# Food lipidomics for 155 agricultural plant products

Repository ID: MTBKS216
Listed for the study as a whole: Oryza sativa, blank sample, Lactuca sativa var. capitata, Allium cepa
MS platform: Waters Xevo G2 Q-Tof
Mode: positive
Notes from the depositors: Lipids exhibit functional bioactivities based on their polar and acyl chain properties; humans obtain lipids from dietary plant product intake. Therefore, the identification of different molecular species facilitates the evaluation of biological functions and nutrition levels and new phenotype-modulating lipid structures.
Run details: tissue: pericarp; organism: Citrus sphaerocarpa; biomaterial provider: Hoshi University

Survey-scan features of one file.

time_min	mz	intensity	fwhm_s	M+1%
0.38	409.1976	1.0e3	13	-
0.45	402.2355	4.0e2	8	-
0.48	243.1031	6.9e2	10	-
0.51	182.9832	4.0e2	8	-
0.55	255.1063	4.8e2	14	-
0.55	197.0013	4.0e2	14	-
0.58	297.1490	1.2e3	10	-
0.58	273.1111	6.7e2	10	-
0.58	387.1041	5.5e2	11	-
0.58	171.1510	4.9e2	12	-
0.62	217.1244	3.9e2	10	-
0.62	315.1598	3.0e2	23	-
0.65	469.3349	3.2e2	11	-
0.68	189.0530	1.0e3	9	-
0.70	795.4646	3.8e2	9	-
0.71	219.0295	5.3e2	4	-
0.71	188.9571	4.2e2	22	-
0.72	429.2041	3.8e2	10	-
0.73	147.9323	6.9e2	19	-
0.73	429.1971	4.8e2	5	-
0.76	217.0138	7.7e2	9	-
0.78	171.1480	6.9e2	4	-
0.78	196.9996	4.1e2	5	-
0.80	275.1271	7.6e2	4	-
0.80	246.1208	6.1e2	13	-
0.80	227.0663	5.7e2	5	-
0.81	288.1938	8.0e2	6	-
0.81	171.1548	3.5e2	9	-
0.82	544.3534	7.1e2	4	-
0.82	288.2825	4.7e2	7	-
0.82	227.0600	4.5e2	8	-
0.84	147.9294	1.0e3	7	-
0.85	262.1124	5.0e2	3	-
0.85	181.1203	3.0e2	5	-
0.86	558.3267	4.8e2	3	-
0.86	293.2136	3.7e2	2	-
0.86	394.2526	3.6e2	6	-
0.87	513.2809	6.9e2	5	-
0.87	572.3502	3.9e2	2	-
0.87	177.0569	3.6e2	4	-
